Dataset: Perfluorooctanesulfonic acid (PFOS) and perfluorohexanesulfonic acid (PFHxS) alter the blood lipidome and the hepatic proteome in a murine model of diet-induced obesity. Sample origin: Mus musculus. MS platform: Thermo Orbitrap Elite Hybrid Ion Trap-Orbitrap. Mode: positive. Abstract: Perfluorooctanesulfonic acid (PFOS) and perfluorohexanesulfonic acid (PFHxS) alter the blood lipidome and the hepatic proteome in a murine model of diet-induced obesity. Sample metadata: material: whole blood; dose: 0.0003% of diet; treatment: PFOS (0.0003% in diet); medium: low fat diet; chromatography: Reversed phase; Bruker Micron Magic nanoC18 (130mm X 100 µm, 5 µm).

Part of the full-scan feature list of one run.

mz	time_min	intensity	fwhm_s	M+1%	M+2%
354.702	40.57	1.1e3	21	-	-
507.328	40.60	8.0e3	23	23	-
375.250	40.60	3.7e3	23	-	-
485.346	40.60	2.0e3	15	-	-
354.677	40.60	1.2e3	42	-	-
419.277	40.68	9.5e3	19	20	-
463.303	40.68	7.7e3	23	21	-
425.216	40.68	4.2e3	10	-	-
441.321	40.68	2.4e3	28	-	-
397.295	40.68	1.3e3	13	-	-
355.360	40.68	1.2e3	26	-	-
398.082	40.79	4.5e3	14	-	-
370.121	40.79	1.7e3	29	-	-
403.187	40.79	1.4e3	23	-	-
566.569	40.79	1.4e3	19	-	-
379.225	40.79	1.3e3	24	-	-
411.172	40.79	1.1e3	60	-	-
470.140	40.79	1.0e3	47	-	-
355.545	40.79	9.7e2	21	-	-
477.037	40.79	9.1e2	24	-	-
515.122	40.79	8.3e2	47	-	-
453.140	40.86	4.5e3	28	21	-
383.101	40.86	1.6e3	159	-	-
355.436	40.86	1.1e3	40	-	-
354.645	40.86	8.9e2	46	-	-
383.141	40.91	1.6e4	12	-	-
444.338	40.91	1.0e3	19	-	-
530.139	40.91	8.3e2	23	-	-
367.336	40.91	8.1e2	28	-	-
496.200	40.95	2.6e4	25	22	9
419.201	40.95	7.1e3	16	37	-
467.132	40.95	1.4e3	28	-	-
554.175	41.14	2.6e4	24	42	22
595.136	41.14	1.6e4	59	43	25
667.175	41.14	1.3e4	21	42	-
449.113	41.14	1.3e4	17	-	-
355.332	41.14	5.5e3	17	-	-
355.476	41.14	3.3e3	24	-	-
670.173	41.14	2.6e3	31	-	-
355.501	41.14	1.8e3	50	-	-
579.123	41.20	3.0e4	39	41	-
832.238	41.20	2.8e4	31	78	59
850.249	41.20	2.7e4	17	74	60
521.134	41.20	2.6e4	22	-	-
788.615	41.20	2.5e4	27	60	16
760.199	41.20	2.5e4	27	65	45
1021.236	41.20	2.5e4	17	91	72
855.204	41.20	2.5e4	17	77	61
873.199	41.20	2.4e4	17	-	-
874.200	41.20	2.4e4	17	71	43
1072.304	41.20	2.3e4	17	104	82
707.167	41.20	2.1e4	22	60	36
810.599	41.20	2.0e4	27	52	13
537.148	41.20	2.0e4	17	31	-
948.218	41.20	2.0e4	17	74	38
725.162	41.20	1.9e4	17	66	45
1077.260	41.20	1.9e4	17	92	63
947.218	41.20	1.9e4	17	-	-
1146.323	41.20	1.7e4	17	98	104
760.585	41.20	1.7e4	27	55	19
653.123	41.20	1.5e4	31	49	32
563.125	41.20	1.4e4	17	38	-
709.147	41.20	1.4e4	17	56	34
1151.278	41.20	1.4e4	17	84	83
786.599	41.20	1.3e4	27	59	-
776.230	41.20	1.3e4	17	50	25
624.040	41.20	1.3e4	31	-	-
783.571	41.20	1.2e4	27	-	-
611.166	41.20	1.2e4	17	39	27
998.286	41.20	1.2e4	17	78	69
1264.321	41.20	1.1e4	21	47	-
753.611	41.20	1.0e4	17	31	-
1095.254	41.20	1.0e4	17	94	64
781.186	41.20	1.0e4	17	52	67
702.211	41.20	9.6e3	35	63	-
1004.242	41.20	9.0e3	17	66	33
575.412	41.20	8.6e3	17	-	-
521.117	41.20	8.4e3	21	-	-
924.267	41.20	8.3e3	17	85	65
929.223	41.20	8.2e3	17	58	55
1220.343	41.20	8.2e3	17	115	-
639.071	41.20	8.0e3	35	61	37
711.126	41.20	7.5e3	17	63	-
1003.242	41.20	7.4e3	17	-	-
1333.341	41.20	7.3e3	20	109	-
785.586	41.20	7.1e3	17	-	-
1336.339	41.20	6.7e3	24	73	-
768.552	41.20	6.7e3	17	51	-
906.257	41.20	6.7e3	31	-	-
473.344	41.20	6.5e3	29	-	-
766.155	41.20	6.4e3	33	77	36
517.370	41.20	6.3e3	18	-	-
429.318	41.20	6.3e3	25	-	-
907.257	41.20	6.3e3	21	91	-
735.572	41.20	6.2e3	27	-	-
669.154	41.20	5.8e3	18	52	-
561.396	41.20	5.8e3	17	-	-
1225.296	41.20	5.6e3	30	111	90
433.047	41.20	5.5e3	35	-	-
619.438	41.20	5.5e3	35	-	-
783.165	41.20	5.5e3	17	-	-
713.089	41.20	5.1e3	21	-	-
814.630	41.20	5.0e3	35	45	-
535.968	41.20	4.9e3	39	-	-
605.136	41.20	4.9e3	31	50	-
385.293	41.20	4.6e3	35	-	-
603.157	41.20	4.0e3	24	-	-
834.599	41.20	3.9e3	27	-	-
355.420	41.20	3.9e3	61	-	-
493.013	41.20	3.9e3	22	-	-
523.133	41.20	3.8e3	45	-	-
875.178	41.20	3.8e3	39	56	83
621.113	41.20	3.6e3	26	-	-
758.220	41.20	3.4e3	22	-	-
908.236	41.20	3.4e3	27	69	-
663.464	41.20	3.4e3	44	-	-
567.049	41.20	3.3e3	35	-	-
787.108	41.20	3.3e3	31	-	-
1294.361	41.20	3.2e3	31	85	86
681.133	41.20	3.0e3	22	-	-
808.583	41.20	3.0e3	27	-	-
354.732	41.20	3.0e3	24	-	-
478.997	41.20	2.9e3	90	-	-
1169.275	41.20	2.9e3	46	-	-
980.275	41.20	2.7e3	22	-	-
746.603	41.20	2.5e3	27	-	-
354.719	41.20	2.5e3	46	-	-
354.567	41.20	2.5e3	26	-	-
355.526	41.20	2.4e3	99	-	-
570.456	41.20	2.4e3	17	-	-
713.108	41.20	2.4e3	39	-	-
595.583	41.20	2.4e3	77	-	-
376.077	41.20	2.3e3	34	-	-
354.590	41.20	2.2e3	103	-	-
355.578	41.20	2.1e3	38	-	-
535.006	41.20	2.0e3	93	-	-
553.016	41.20	1.9e3	71	-	-
522.198	41.28	3.3e3	14	-	-
354.337	41.28	2.0e3	35	-	-
354.655	41.28	1.8e3	37	-	-
450.116	41.35	1.5e3	31	-	-
381.315	41.37	1.7e3	36	-	-
639.627	41.44	7.6e3	83	-	-
565.565	41.44	6.1e3	86	-	-
355.531	41.44	3.6e3	39	-	-
355.414	41.44	2.8e3	43	-	-
354.585	41.44	2.8e3	22	-	-
355.565	41.44	2.6e3	66	-	-
354.574	41.44	2.6e3	18	-	-
354.708	41.44	2.6e3	39	-	-
414.058	41.44	2.1e3	29	-	-
355.441	41.44	2.0e3	57	-	-
439.203	41.44	2.0e3	37	-	-
354.536	41.44	1.9e3	49	-	-
355.368	41.44	1.9e3	22	-	-
384.041	41.44	1.7e3	62	-	-
785.145	41.44	1.6e3	35	-	-
389.112	41.51	1.1e4	22	21	-
570.190	41.51	9.6e3	21	-	-
375.101	41.51	8.4e3	43	-	-
355.513	41.51	6.3e3	34	-	-
466.243	41.51	5.9e3	18	-	-
354.633	41.51	4.8e3	17	-	-
354.679	41.51	4.3e3	41	-	-
355.537	41.51	4.1e3	17	-	-
354.609	41.51	3.8e3	31	-	-
355.324	41.51	3.7e3	26	-	-
354.543	41.51	3.5e3	39	-	-
355.597	41.51	3.5e3	102	-	-
355.465	41.51	3.5e3	54	-	-
354.739	41.51	2.9e3	52	-	-
411.097	41.51	2.8e3	18	-	-
354.595	41.51	2.8e3	37	-	-
355.470	41.51	2.7e3	19	-	-
355.396	41.51	2.6e3	49	-	-
355.504	41.51	2.6e3	21	-	-
411.133	41.51	2.6e3	18	-	-
355.571	41.51	2.4e3	18	-	-
355.605	41.51	2.4e3	87	-	-
355.550	41.51	2.3e3	66	-	-
355.458	41.51	2.2e3	22	-	-
355.612	41.51	2.0e3	25	-	-
488.192	41.51	1.9e3	18	-	-
399.326	41.51	1.9e3	52	-	-
355.407	41.51	1.9e3	63	-	-
455.352	41.51	1.7e3	36	-	-
354.528	41.51	1.4e3	23	-	-
355.355	41.58	1.9e3	52	-	-
581.242	41.71	1.6e4	14	33	-
354.689	41.71	3.3e3	64	-	-
354.744	41.71	2.3e3	19	-	-
417.040	41.82	1.3e4	43	-	-
462.213	41.82	8.5e3	48	-	-
528.171	41.82	4.6e3	19	-	-
354.337	41.82	2.6e3	35	-	-
420.030	41.82	2.3e3	142	-	-
354.568	41.82	1.6e3	27	-	-
468.144	41.87	2.9e4	15	27	7
354.654	41.87	2.5e3	17	-	-
464.229	41.87	2.4e3	47	-	-
411.172	41.92	3.8e3	23	-	-
436.197	41.92	3.7e3	19	-	-
536.164	41.92	1.3e3	23	-	-
466.129	41.97	5.0e3	23	27	-
619.437	41.97	4.2e3	38	-	-
354.646	41.97	2.7e3	69	-	-
443.334	42.03	2.0e4	18	19	-
667.174	42.03	1.3e4	46	63	-
487.360	42.03	1.3e4	25	29	-
399.308	42.03	1.1e4	28	-	-
531.385	42.03	9.3e3	37	27	-
421.217	42.03	6.6e3	22	-	-
608.987	42.03	6.2e3	91	-	-
355.338	42.03	4.7e3	45	-	-
383.331	42.03	3.5e3	36	-	-
354.754	42.03	3.2e3	64	-	-
354.638	42.03	3.2e3	52	-	-
354.346	42.03	3.1e3	90	-	-
522.117	42.03	3.0e3	41	-	-
354.762	42.03	2.8e3	104	-	-
355.497	42.03	2.8e3	34	-	-
453.219	42.03	2.6e3	47	-	-
354.614	42.03	2.5e3	56	-	-
576.415	42.03	2.4e3	34	-	-
1155.278	42.03	2.0e3	34	-	-
656.120	42.03	2.0e3	35	-	-
467.101	42.03	1.9e3	31	-	-
508.083	42.03	1.9e3	106	-	-
531.101	42.03	1.9e3	21	-	-
895.227	42.03	1.6e3	44	-	-
384.987	42.03	1.6e3	74	-	-
444.104	42.03	1.6e3	25	-	-
1295.363	42.03	1.5e3	27	-	-
469.081	42.10	1.2e4	36	-	-
354.812	42.10	3.1e3	42	-	-
354.337	42.10	2.8e3	38	-	-
558.114	42.10	2.4e3	22	-	-
402.988	42.10	2.4e3	29	-	-
355.368	42.10	2.2e3	25	-	-
537.149	42.10	2.1e3	30	-	-
488.192	42.10	2.1e3	17	-	-
354.553	42.10	1.9e3	35	-	-
523.114	42.10	1.9e3	46	-	-
356.335	42.10	1.8e3	40	-	-
437.341	42.10	1.8e3	60	-	-
1170.276	42.10	1.6e3	46	-	-
859.201	42.10	1.4e3	29	-	-
355.637	42.10	1.4e3	34	-	-
355.358	42.14	1.9e3	30	-	-
354.667	42.14	1.8e3	38	-	-
370.355	42.14	1.3e3	31	-	-
355.542	42.22	3.6e3	32	-	-
354.819	42.22	2.7e3	42	-	-
408.232	42.22	2.5e3	35	-	-
355.518	42.22	2.5e3	68	-	-
414.064	42.22	2.0e3	109	-	-
778.230	42.22	1.8e3	28	-	-
378.221	42.29	1.1e4	68	35	-
354.547	42.29	2.4e3	46	-	-
1266.321	42.29	1.4e3	62	-	-
501.375	42.35	3.2e3	40	-	-
429.439	42.35	1.9e3	92	-	-
765.154	42.39	7.0e3	50	-	-
354.700	42.39	4.1e3	54	-	-
355.505	42.39	3.8e3	58	-	-
354.631	42.39	2.9e3	39	-	-
354.747	42.39	2.5e3	41	-	-
354.599	42.39	2.1e3	30	-	-
670.174	42.39	2.1e3	41	-	-
785.145	42.39	2.1e3	60	-	-
545.115	42.39	2.0e3	44	-	-
409.115	42.39	1.8e3	47	-	-
1001.286	42.39	1.6e3	31	-	-
404.944	42.39	1.5e3	30	-	-
1156.278	42.39	1.3e3	15	-	-
370.241	42.44	1.0e4	45	-	-
537.226	42.44	8.1e3	49	36	-
354.712	42.44	2.6e3	16	-	-
641.068	42.44	1.7e3	44	-	-
557.172	42.44	1.2e3	29	-	-
537.967	42.44	1.2e3	30	-	-
355.444	42.50	3.3e3	46	-	-
355.395	42.50	2.9e3	26	-	-
355.501	42.50	2.6e3	15	-	-
355.427	42.50	2.0e3	15	-	-
355.401	42.53	3.4e3	59	-	-
376.094	42.53	3.3e3	50	-	-
355.552	42.53	3.0e3	19	-	-
354.593	42.53	2.7e3	40	-	-
355.324	42.53	2.7e3	63	-	-
355.380	42.53	2.6e3	16	-	-
354.708	42.53	2.3e3	87	-	-
355.546	42.53	2.0e3	24	-	-
355.616	42.53	1.7e3	40	-	-
361.066	42.53	1.4e3	9	-	-
522.135	42.59	7.9e3	54	-	-
354.802	42.59	4.8e3	24	-	-
355.477	42.59	3.9e3	33	-	-
355.573	42.59	3.5e3	32	-	-
354.764	42.59	3.3e3	53	-	-
354.621	42.59	3.0e3	64	-	-
355.438	42.59	2.8e3	44	-	-
354.785	42.59	2.7e3	15	-	-
355.457	42.59	2.5e3	64	-	-
355.588	42.59	2.4e3	49	-	-
355.541	42.59	2.1e3	11	-	-
355.647	42.59	1.8e3	19	-	-
376.077	42.59	1.6e3	24	-	-
355.410	42.61	3.0e3	17	-	-
354.682	42.64	4.0e3	23	-	-
355.449	42.64	3.5e3	47	-	-
354.561	42.64	2.4e3	80	-	-
354.791	42.64	1.8e3	22	-	-
354.808	42.68	4.7e3	101	-	-
355.374	42.68	3.8e3	50	-	-
589.959	42.68	3.6e3	14	-	-
354.695	42.68	2.9e3	84	-	-
411.133	42.68	2.2e3	30	-	-
354.586	42.68	2.0e3	10	-	-
477.036	42.68	1.9e3	19	-	-
436.172	42.75	1.6e4	15	-	-
498.118	42.83	2.0e4	32	23	-
469.117	42.83	7.0e3	28	-	-
679.154	42.83	3.9e3	54	-	-
466.244	42.90	9.1e3	26	25	-
595.582	42.90	5.3e3	17	53	-
788.615	42.97	2.4e4	26	51	14
570.190	42.97	2.3e4	17	32	-
369.352	42.97	1.5e4	26	26	-
810.599	42.97	1.5e4	26	46	-
760.584	42.97	1.4e4	26	55	29
782.567	42.97	1.3e4	26	56	-
765.154	42.97	1.0e4	56	70	41
786.599	42.97	1.0e4	26	49	-
565.565	42.97	9.7e3	30	45	-
734.567	42.97	9.2e3	26	43	-
784.584	42.97	6.9e3	26	44	-
840.439	42.97	5.9e3	17	-	-
753.611	42.97	5.8e3	29	-	-
567.552	42.97	5.5e3	17	-	-
366.373	42.97	4.8e3	91	-	-
387.275	42.97	4.7e3	21	-	-
407.201	42.97	3.9e3	17	-	-
814.630	42.97	3.8e3	17	-	-
593.596	42.97	3.0e3	26	-	-
691.712	42.97	2.9e3	17	-	-
732.552	42.97	2.6e3	21	-	-
577.518	42.97	2.6e3	53	-	-
444.104	42.97	2.6e3	21	-	-
746.604	42.97	2.4e3	17	-	-
469.328	42.97	2.4e3	21	-	-
523.471	42.97	2.3e3	17	-	-
443.068	42.97	2.3e3	24	-	-
467.372	42.97	2.2e3	30	-	-
485.114	42.97	1.9e3	30	-	-
365.320	43.04	2.8e4	29	19	-
373.103	43.04	2.1e4	21	-	-
421.217	43.04	1.5e4	21	25	-
532.099	43.04	1.4e4	21	31	-
669.154	43.04	1.1e4	37	-	-
760.199	43.04	9.9e3	60	60	43
562.143	43.04	6.3e3	45	44	-
619.096	43.04	6.1e3	38	43	35
457.349	43.04	5.1e3	45	-	-
402.021	43.04	4.8e3	60	-	-
513.142	43.04	4.6e3	26	-	-
545.115	43.04	4.2e3	60	-	-
589.427	43.04	3.9e3	45	-	-
705.189	43.04	2.8e3	26	-	-
492.034	43.04	2.6e3	68	-	-
633.453	43.04	2.5e3	71	-	-
589.140	43.04	2.3e3	21	-	-
1001.286	43.04	2.1e3	65	-	-
784.185	43.04	2.0e3	21	-	-
859.203	43.04	1.9e3	26	-	-
684.006	43.04	1.7e3	26	-	-
715.088	43.04	1.7e3	39	-	-
457.120	43.04	1.5e3	29	-	-
413.324	43.11	6.6e3	29	-	-
545.401	43.11	3.8e3	70	-	-
704.191	43.11	3.1e3	26	-	-
354.803	43.11	2.5e3	25	-	-
355.334	43.18	5.2e3	41	-	-
630.191	43.24	2.9e4	32	-	-
611.166	43.24	1.3e4	16	-	-
638.143	43.24	1.1e4	32	-	-
375.101	43.24	1.1e4	28	-	-
593.567	43.24	5.5e3	71	-	-
632.190	43.24	5.1e3	32	-	-
355.471	43.24	4.8e3	20	-	-
671.152	43.24	4.5e3	25	-	-
403.187	43.24	4.3e3	12	-	-
355.407	43.24	4.1e3	79	-	-
354.597	43.24	3.8e3	27	-	-
354.673	43.24	3.6e3	20	-	-
355.486	43.24	3.4e3	36	-	-
354.798	43.24	3.3e3	24	-	-
1295.362	43.24	3.2e3	52	-	-
357.956	43.24	3.0e3	48	-	-
1082.258	43.24	2.3e3	20	-	-
